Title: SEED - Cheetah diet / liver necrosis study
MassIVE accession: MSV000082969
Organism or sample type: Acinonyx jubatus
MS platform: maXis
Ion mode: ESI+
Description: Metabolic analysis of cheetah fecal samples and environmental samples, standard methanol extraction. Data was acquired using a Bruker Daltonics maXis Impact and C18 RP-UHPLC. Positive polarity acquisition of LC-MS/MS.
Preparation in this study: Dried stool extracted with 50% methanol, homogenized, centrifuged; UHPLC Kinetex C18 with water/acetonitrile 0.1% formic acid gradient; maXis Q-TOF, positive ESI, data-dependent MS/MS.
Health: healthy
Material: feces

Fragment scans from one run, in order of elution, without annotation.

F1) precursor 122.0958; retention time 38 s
77.038:63%
78.039:7%
79.054:49%
95.049:18%
103.054:79%
104.057:8%
105.044:28%
105.069:100%
106.046:3%
106.072:18%

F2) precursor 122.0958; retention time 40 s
77.038:67%
78.041:4%
79.053:42%
80.056:8%
81.034:4%
95.049:19%
103.054:76%
104.057:10%
105.043:28%
105.069:100%
106.048:4%
106.072:12%

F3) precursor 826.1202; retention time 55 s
188.071:37%
189.073:3%
205.098:18%
539.998:3%
622.030:100%
623.034:16%

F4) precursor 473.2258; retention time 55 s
116.070:15%
117.072:3%
136.077:2%
154.094:3%
195.076:53%
196.082:7%
213.087:3%
223.072:100%
224.073:14%
232.142:4%
294.148:12%
295.144:4%
309.121:3%
322.139:8%

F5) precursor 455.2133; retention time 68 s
116.069:10%
122.058:3%
136.077:2%
161.071:5%
167.081:3%
195.077:72%
196.080:10%
213.087:5%
223.071:100%
224.076:15%
225.080:2%
232.145:4%
294.144:14%
322.139:7%

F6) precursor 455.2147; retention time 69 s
116.070:15%
161.071:2%
166.051:2%
167.082:2%
195.076:73%
196.080:7%
213.089:3%
223.071:100%
224.075:12%
232.146:3%
260.141:2%
294.144:10%
322.139:7%
323.142:3%

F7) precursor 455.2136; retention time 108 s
72.078:4%
110.072:4%
116.070:12%
122.062:3%
129.102:3%
195.076:100%
196.083:5%
223.072:94%
224.076:12%
241.080:3%
245.114:3%
294.144:9%
322.139:5%

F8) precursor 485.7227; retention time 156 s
86.095:10%
110.071:100%
116.069:7%
120.081:8%
129.101:13%
195.087:14%
197.105:8%
212.117:8%
225.098:10%
257.140:21%
285.136:16%
355.172:10%
400.159:8%
401.166:7%

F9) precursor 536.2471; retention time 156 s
110.070:100%
111.071:10%
120.079:11%
173.090:10%
189.086:12%
197.104:11%
212.120:9%
240.109:9%
257.140:20%
285.133:20%
355.178:13%
369.168:9%
400.156:12%
432.191:11%

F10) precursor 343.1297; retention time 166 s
70.065:6%
84.079:7%
110.066:4%
116.071:6%
129.103:6%
135.080:5%
136.078:4%
155.084:4%
187.146:8%
213.069:14%
325.117:5%
326.116:4%
343.128:100%

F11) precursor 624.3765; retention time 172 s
203.102:2%
300.155:5%
393.970:2%
397.207:10%
398.210:2%
455.987:2%
475.992:2%
477.989:4%
540.005:11%
558.016:3%
622.027:100%

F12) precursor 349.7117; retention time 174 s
70.064:23%
72.079:8%
86.094:12%
112.085:10%
115.085:6%
185.103:17%
193.123:10%
211.137:17%
215.138:9%
253.164:100%
254.168:14%
270.192:25%
299.219:6%
341.264:13%

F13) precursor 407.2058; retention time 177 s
86.095:31%
110.070:100%
111.073:8%
131.080:75%
156.075:8%
157.132:11%
159.075:20%
178.133:11%
209.102:13%
227.112:75%
251.149:18%
298.138:11%
316.149:11%
340.195:10%

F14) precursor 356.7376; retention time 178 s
70.065:18%
86.095:97%
115.085:13%
116.067:13%
140.080:24%
158.090:33%
175.118:50%
181.097:11%
199.179:43%
227.173:13%
255.144:100%
256.149:12%
272.170:35%
329.192:14%

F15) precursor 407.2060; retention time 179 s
86.095:40%
87.054:8%
110.070:100%
131.080:62%
156.074:7%
157.132:11%
159.075:14%
166.060:6%
178.132:11%
188.069:15%
209.102:13%
227.113:46%
251.148:8%
316.148:8%

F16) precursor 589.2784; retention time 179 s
86.095:19%
141.101:13%
155.116:18%
183.112:20%
200.138:100%
201.137:10%
228.132:18%
229.119:6%
231.060:12%
247.127:5%
326.132:7%
343.159:7%
344.144:6%
458.186:7%

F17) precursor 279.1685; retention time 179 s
72.080:3%
86.095:35%
87.098:3%
93.069:2%
103.052:9%
110.070:4%
120.079:100%
121.083:14%
149.059:2%
166.085:11%
218.154:3%

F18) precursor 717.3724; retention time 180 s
86.095:36%
187.070:70%
230.111:96%
272.159:23%
299.169:43%
300.154:100%
301.150:50%
317.180:36%
383.190:57%
401.201:80%
418.227:38%
511.248:31%
529.258:28%
600.295:53%

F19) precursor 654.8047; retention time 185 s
129.100:11%
136.074:8%
147.076:8%
173.093:10%
189.086:13%
201.122:100%
229.117:37%
298.137:9%
316.147:11%
348.186:10%
405.210:12%
430.228:9%
536.247:21%
649.329:8%

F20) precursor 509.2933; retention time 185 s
86.095:22%
101.070:4%
120.080:2%
136.074:3%
142.120:5%
143.117:3%
165.054:2%
182.080:10%
187.143:100%
188.145:12%
215.137:36%
216.140:3%
295.163:17%
296.167:3%

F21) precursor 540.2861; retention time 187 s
72.079:12%
86.095:40%
120.079:28%
129.101:17%
147.112:24%
185.164:100%
186.164:14%
202.081:17%
207.110:15%
213.159:32%
260.087:21%
317.217:33%
432.241:15%
519.274:25%

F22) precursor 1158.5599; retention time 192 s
214.118:14%
344.143:13%
428.214:14%
458.187:14%
557.255:31%
602.312:11%
656.325:27%
899.407:21%
900.412:11%
970.445:31%
971.446:13%
1083.529:26%
1084.530:12%
1158.561:100%

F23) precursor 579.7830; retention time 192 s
86.095:64%
102.054:20%
157.132:17%
186.122:21%
187.070:24%
189.121:40%
197.092:17%
214.118:100%
244.093:32%
245.075:34%
344.145:38%
428.215:23%
458.187:28%
557.256:32%

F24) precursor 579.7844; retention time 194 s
70.064:5%
72.079:3%
86.095:11%
120.081:6%
175.086:5%
181.048:3%
203.102:100%
204.104:9%
229.151:3%
235.107:63%
236.110:8%
263.102:34%
264.107:4%
316.184:3%

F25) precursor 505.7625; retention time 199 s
120.080:44%
121.083:5%
129.102:3%
197.129:3%
199.105:6%
215.138:6%
227.103:6%
255.065:100%
256.067:16%
258.146:4%
267.149:8%
277.122:4%
373.207:16%
474.257:3%

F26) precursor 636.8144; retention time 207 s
120.081:9%
175.039:9%
183.150:22%
186.125:18%
207.066:14%
211.144:8%
214.119:12%
215.138:100%
216.142:13%
285.077:11%
311.173:17%
312.192:59%
313.194:15%
425.277:9%

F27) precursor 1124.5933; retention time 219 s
189.085:15%
215.139:64%
425.276:57%
426.277:16%
584.233:13%
601.256:12%
666.278:14%
683.302:66%
684.306:19%
700.326:100%
701.330:32%
910.458:38%
911.462:16%
1124.597:94%

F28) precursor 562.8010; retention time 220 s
86.095:12%
120.079:9%
129.103:10%
137.059:10%
151.039:30%
173.090:8%
177.054:8%
183.149:8%
214.120:11%
215.138:100%
216.142:13%
430.196:7%
485.148:12%
503.157:13%

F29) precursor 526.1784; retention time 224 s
271.062:4%
342.994:3%
369.171:4%
384.015:5%
387.186:17%
405.193:14%
406.198:4%
423.204:6%
485.152:46%
486.151:16%
487.155:5%
503.161:100%
504.167:34%
505.162:9%

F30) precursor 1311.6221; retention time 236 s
127.039:13%
141.020:12%
145.048:67%
163.059:27%
187.061:13%
205.070:100%
206.073:14%
337.113:10%
421.346:45%
439.358:68%
440.358:30%
457.370:60%
458.374:23%
597.376:10%

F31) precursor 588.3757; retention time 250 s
70.063:7%
120.081:17%
215.139:100%
216.143:9%
233.163:30%
234.165:10%
261.158:14%
343.165:95%
344.165:18%
552.231:14%
568.201:9%
570.241:10%
586.043:7%
586.215:9%

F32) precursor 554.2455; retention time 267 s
148.003:1%
395.256:1%
413.263:1%
484.246:1%
500.215:2%
501.228:1%
502.260:2%
503.259:1%
518.227:3%
536.236:12%
537.239:3%
538.238:1%
554.246:100%

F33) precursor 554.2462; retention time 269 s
133.102:2%
145.105:2%
229.156:2%
260.167:2%
353.247:4%
441.174:2%
484.258:2%
518.229:2%
536.237:12%
537.242:3%
551.342:3%
552.315:2%
552.360:2%
554.247:100%

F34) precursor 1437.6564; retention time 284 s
109.028:26%
127.038:10%
139.038:8%
157.048:7%
169.049:100%
170.051:11%
175.058:9%
229.070:50%
289.091:56%
290.102:9%
331.102:7%
421.338:6%
457.361:11%
463.147:38%

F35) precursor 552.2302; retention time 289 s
393.210:10%
395.225:71%
396.228:22%
411.222:11%
413.241:100%
414.240:28%
431.246:42%
432.246:12%
483.261:11%
493.192:74%
494.193:25%
495.195:9%
511.205:51%
512.213:14%

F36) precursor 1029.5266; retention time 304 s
141.019:6%
147.064:9%
163.062:10%
177.039:7%
177.167:9%
189.161:8%
203.176:6%
215.179:7%
405.352:26%
423.363:100%
424.367:30%
527.375:7%
581.392:9%
599.395:8%

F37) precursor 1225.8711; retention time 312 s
355.264:54%
356.267:15%
373.274:100%
374.278:26%
375.281:4%
391.285:8%
781.560:3%
799.572:8%
800.576:4%
817.582:27%
818.586:15%
819.589:4%

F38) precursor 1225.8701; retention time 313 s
337.250:2%
355.263:57%
356.268:17%
373.275:100%
374.278:28%
375.282:5%
391.284:8%
799.566:6%
800.574:2%
817.581:17%
818.589:7%

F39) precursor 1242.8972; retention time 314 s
355.263:46%
356.266:15%
373.274:100%
374.279:27%
391.285:15%
426.321:97%
427.325:28%
428.325:7%
431.277:34%
432.283:6%
817.583:48%
818.589:25%
834.615:6%
839.569:10%

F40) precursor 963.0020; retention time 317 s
85.026:42%
129.053:65%
147.065:55%
423.360:29%
441.372:44%
491.240:36%
491.739:25%
500.246:62%
500.746:21%
507.135:100%
508.137:22%
733.315:31%
835.422:22%
853.426:21%

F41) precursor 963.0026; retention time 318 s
423.368:28%
500.242:29%
507.123:100%

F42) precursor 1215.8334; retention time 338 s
435.249:9%
819.509:39%
820.510:35%
821.523:100%
822.527:47%
823.536:33%
824.540:12%
825.533:7%
826.537:3%
827.535:2%
838.527:3%

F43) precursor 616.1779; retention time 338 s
309.256:5%
355.262:9%
373.273:6%
413.264:5%
413.975:4%
455.987:4%
475.993:4%
540.006:8%
555.167:4%
557.165:32%
558.014:4%
558.170:17%
614.179:7%
616.176:100%

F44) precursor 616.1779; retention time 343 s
140.067:8%
413.974:7%
415.977:8%
455.985:11%
477.994:19%
540.004:37%
550.253:8%
557.164:41%
558.015:21%
558.172:17%
568.259:8%
572.156:6%
614.167:9%
616.180:100%

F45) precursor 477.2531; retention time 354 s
175.148:3%
395.229:14%
413.239:35%
414.242:11%
415.278:3%
431.245:87%
432.251:24%
433.245:5%
449.259:100%
450.259:28%
451.271:3%
467.269:13%
468.267:8%
474.254:3%

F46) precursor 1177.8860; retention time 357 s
339.269:6%
357.279:100%
358.283:28%
359.285:4%
375.290:20%
376.293:6%
393.300:2%
767.583:3%
785.593:18%
786.597:10%
787.600:3%

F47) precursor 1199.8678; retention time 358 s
357.280:2%
415.282:100%
416.286:26%
417.289:4%
433.293:13%
434.296:3%
608.421:2%
807.574:19%
808.578:10%
809.581:3%

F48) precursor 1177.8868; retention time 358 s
339.269:9%
340.272:2%
357.280:100%
358.283:38%
359.286:5%
375.290:27%
376.293:7%
393.300:3%
767.583:4%
768.586:2%
785.593:22%
786.597:12%
787.601:3%

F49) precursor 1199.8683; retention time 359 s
357.279:2%
413.267:4%
415.283:100%
416.286:26%
417.289:4%
433.293:14%
434.297:3%
807.574:18%
808.578:10%
809.581:3%

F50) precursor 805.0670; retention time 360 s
357.279:34%
358.282:9%
413.267:49%
414.270:12%
415.282:100%
416.285:19%
417.289:3%
433.292:13%
434.295:3%
608.420:6%
608.923:4%

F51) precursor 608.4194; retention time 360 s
247.170:5%
357.280:100%
358.283:29%
410.257:7%
411.266:6%
413.238:7%
429.231:14%
431.247:27%
432.251:10%
447.243:23%
448.247:6%
449.258:29%
450.262:8%
467.270:12%

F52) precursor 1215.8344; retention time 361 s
431.251:5%
447.240:3%
626.386:3%
627.396:3%
819.510:2%
820.512:3%
821.524:29%
822.526:16%
823.539:100%
824.543:45%
825.548:13%
826.548:3%
827.533:2%

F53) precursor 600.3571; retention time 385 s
541.313:3%
559.329:27%
560.333:9%
561.318:4%
577.344:100%
578.348:31%
579.353:8%
595.353:41%
596.350:13%
597.366:7%

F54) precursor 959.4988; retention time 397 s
109.028:5%
169.050:13%
170.055:4%
959.502:100%

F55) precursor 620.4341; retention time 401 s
289.943:9%
329.961:6%
331.954:13%
351.963:7%
393.970:14%
413.979:12%
415.972:10%
455.986:23%
475.994:18%
477.989:34%
540.007:100%
541.009:11%
558.016:36%
559.020:6%

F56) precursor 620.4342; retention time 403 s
289.943:7%
290.931:6%
331.955:8%
351.962:7%
353.956:5%
393.971:18%
413.977:18%
415.971:15%
455.989:18%
475.995:23%
477.990:34%
540.006:100%
541.008:12%
558.016:30%

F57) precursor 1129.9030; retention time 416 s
163.149:3%
169.121:3%
177.165:3%
191.179:3%
195.139:3%
223.169:4%
249.184:3%
323.273:3%
341.284:16%
342.286:4%
359.295:100%
360.299:24%
361.301:4%
699.577:3%

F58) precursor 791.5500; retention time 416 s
109.097:2%
397.237:5%
415.251:39%
416.254:16%
419.249:3%
433.262:57%
434.266:14%
451.274:100%
452.277:20%
791.549:49%

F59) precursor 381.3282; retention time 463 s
111.037:21%
129.047:31%
145.040:17%
347.300:5%
363.316:12%
364.323:5%
365.301:6%
381.330:100%

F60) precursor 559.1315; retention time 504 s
223.064:9%
224.065:5%
225.060:4%
227.045:4%
281.051:3%
287.010:3%
299.060:4%
301.059:5%
355.071:3%
356.069:3%
357.071:15%
358.075:5%
373.097:3%
559.131:100%

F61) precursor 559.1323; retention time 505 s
223.064:7%
224.064:6%
225.063:6%
226.044:4%
227.038:5%
281.049:4%
285.007:4%
286.009:3%
301.056:7%
355.069:3%
356.067:3%
357.066:8%
358.065:3%
559.131:100%

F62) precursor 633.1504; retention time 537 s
223.062:6%
225.059:6%
285.009:4%
286.011:3%
287.007:6%
299.062:4%
300.062:3%
301.061:9%
355.068:9%
356.073:7%
357.067:17%
358.065:5%
373.105:3%
633.149:100%

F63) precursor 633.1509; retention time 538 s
223.064:10%
224.066:5%
225.059:7%
269.001:5%
285.010:5%
286.011:5%
287.009:4%
299.063:6%
301.059:8%
355.069:10%
356.071:11%
357.069:21%
358.068:6%
633.150:100%

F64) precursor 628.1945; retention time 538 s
73.046:9%
223.063:54%
225.044:20%
266.999:15%
281.053:17%
285.010:31%
299.061:37%
300.062:12%
341.019:9%
355.070:100%
356.071:36%
357.068:17%
359.027:21%
371.100:23%

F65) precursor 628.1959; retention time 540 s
73.046:16%
223.064:43%
225.044:16%
266.999:17%
281.050:20%
285.009:33%
299.062:42%
300.063:10%
341.019:10%
355.070:100%
356.071:29%
357.069:14%
359.028:14%
371.100:16%

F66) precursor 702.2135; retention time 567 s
149.046:15%
223.062:50%
225.044:16%
281.051:21%
285.010:35%
299.062:38%
341.016:26%
355.070:100%
356.071:31%
357.069:21%
359.029:46%
371.102:39%
372.105:17%
429.086:27%

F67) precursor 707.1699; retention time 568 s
223.064:6%
225.045:3%
285.011:6%
287.006:4%
299.065:5%
300.063:3%
301.058:3%
355.072:8%
356.072:7%
357.068:10%
359.030:5%
361.030:5%
373.097:3%
707.169:100%

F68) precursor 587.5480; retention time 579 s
558.015:11%
587.548:100%

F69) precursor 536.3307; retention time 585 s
253.041:23%
266.998:7%
281.294:10%
282.281:100%
283.286:17%
299.306:18%
309.106:22%
318.795:8%
355.068:12%
363.791:12%
365.171:27%
381.793:7%
453.782:8%
499.278:9%

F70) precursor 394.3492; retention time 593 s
109.102:4%
134.096:13%
323.255:5%
394.347:100%

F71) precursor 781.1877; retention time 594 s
223.064:9%
281.052:6%
297.086:5%
299.063:6%
301.060:5%
341.019:6%
355.068:13%
356.072:13%
357.068:19%
358.067:8%
359.032:6%
371.102:5%
373.097:9%
781.188:100%

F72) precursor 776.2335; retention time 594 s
223.064:27%
281.049:20%
285.009:19%
299.061:37%
300.061:12%
341.018:16%
355.071:100%
356.071:36%
357.069:18%
359.029:32%
371.101:24%
372.101:14%
373.097:13%
429.088:17%

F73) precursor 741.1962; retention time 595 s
147.065:23%
149.045:38%
167.055:22%
225.043:25%
239.095:33%
281.051:50%
299.062:100%
300.063:32%
301.060:22%
341.018:31%
355.071:22%
359.030:50%
361.030:15%
415.037:36%

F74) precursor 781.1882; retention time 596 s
223.064:6%
285.010:4%
299.063:9%
301.061:8%
355.070:16%
356.070:14%
357.068:16%
359.026:6%
360.030:5%
361.027:7%
371.098:4%
372.102:4%
373.100:5%
781.189:100%

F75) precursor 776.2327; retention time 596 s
223.064:36%
225.042:13%
281.053:17%
285.010:27%
299.062:41%
341.018:16%
355.069:100%
356.071:40%
357.069:23%
359.029:36%
360.031:12%
371.102:32%
429.088:26%
430.093:10%

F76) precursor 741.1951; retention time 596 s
147.064:19%
149.045:39%
167.055:26%
221.085:21%
225.043:20%
239.095:26%
281.052:48%
299.061:100%
300.062:28%
341.018:22%
355.068:16%
359.029:52%
360.029:17%
415.035:29%

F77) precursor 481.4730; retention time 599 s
198.187:10%
225.233:16%
226.215:100%
227.225:10%
243.244:9%
244.246:4%
281.295:9%
282.281:86%
283.283:28%
299.305:14%
300.313:4%
310.311:7%
481.477:4%

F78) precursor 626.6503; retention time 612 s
290.929:5%
355.070:4%
393.973:7%
456.001:5%
456.994:6%
477.989:4%
478.993:8%
540.008:5%
541.010:21%
542.019:6%
622.031:6%
623.032:100%
624.034:62%
625.034:10%

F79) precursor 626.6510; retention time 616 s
223.065:4%
355.074:5%
394.978:4%
457.992:5%
479.997:4%
540.002:5%
541.009:14%
542.008:7%
559.012:4%
560.026:5%
622.023:5%
623.031:100%
624.034:78%
625.031:12%

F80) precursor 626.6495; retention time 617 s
125.992:4%
223.064:3%
299.065:4%
355.068:7%
394.972:4%
477.985:4%
478.989:7%
541.008:12%
542.012:8%
559.023:5%
622.031:10%
623.031:100%
624.037:75%
625.035:12%

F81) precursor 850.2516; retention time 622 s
223.064:21%
281.053:14%
285.011:14%
299.062:32%
341.018:13%
355.070:100%
356.071:37%
357.068:18%
359.030:28%
371.101:43%
372.101:15%
429.088:32%
430.091:15%
445.120:12%

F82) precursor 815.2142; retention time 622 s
147.066:12%
149.043:15%
167.054:13%
221.084:23%
225.043:13%
239.094:32%
281.050:20%
285.010:26%
299.062:49%
300.065:13%
355.070:100%
356.071:31%
357.068:13%
359.029:23%

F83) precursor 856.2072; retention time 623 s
285.012:17%
299.065:15%
300.061:18%
301.061:15%
355.070:68%
356.067:50%
357.066:65%
358.067:21%
361.029:19%
371.101:18%
372.102:17%
373.103:26%
431.086:17%
856.210:100%

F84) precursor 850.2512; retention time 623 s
223.063:23%
281.051:12%
285.010:18%
299.062:30%
341.019:15%
355.071:100%
356.070:39%
357.069:18%
359.028:28%
360.029:11%
371.102:36%
429.089:27%
430.093:11%
445.120:14%

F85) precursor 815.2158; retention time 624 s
149.044:13%
167.053:12%
221.085:15%
225.045:16%
239.095:37%
240.097:10%
281.050:20%
285.011:18%
299.062:41%
300.063:15%
355.070:100%
356.072:25%
359.028:17%
415.037:13%

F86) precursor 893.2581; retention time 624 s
223.062:13%
225.046:9%
239.095:8%
281.051:11%
285.008:9%
299.062:23%
341.018:11%
355.069:100%
356.071:30%
357.070:18%
359.030:21%
371.101:21%
429.090:24%
445.118:9%

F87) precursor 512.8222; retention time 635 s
226.215:14%
253.261:13%
254.247:100%
255.251:30%
271.274:14%
281.294:7%
282.281:98%
283.283:31%
299.302:12%
300.309:7%
310.310:12%
311.307:14%
318.788:15%
408.786:9%

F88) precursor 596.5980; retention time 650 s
266.284:18%
267.289:7%
284.296:52%
285.303:8%
294.314:18%
310.310:16%
312.327:62%
313.329:20%
330.333:6%
560.580:9%
578.588:100%
579.593:48%
580.592:10%
596.603:11%

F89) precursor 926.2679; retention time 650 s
223.064:15%
281.052:11%
299.061:21%
341.017:11%
355.070:100%
356.070:28%
357.071:18%
359.030:29%
371.101:48%
372.102:16%
429.090:35%
430.087:12%
431.085:10%
445.120:14%

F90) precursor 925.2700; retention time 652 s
223.063:16%
281.052:12%
285.010:16%
299.062:21%
341.017:13%
355.071:100%
356.072:34%
357.066:19%
359.030:23%
371.101:38%
372.103:15%
429.090:26%
430.090:17%
445.119:22%

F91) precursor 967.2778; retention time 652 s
149.044:14%
221.085:15%
281.053:19%
299.060:25%
341.016:17%
355.070:100%
356.071:26%
357.069:22%
359.030:24%
371.102:38%
372.102:18%
429.088:52%
430.086:21%
431.087:19%
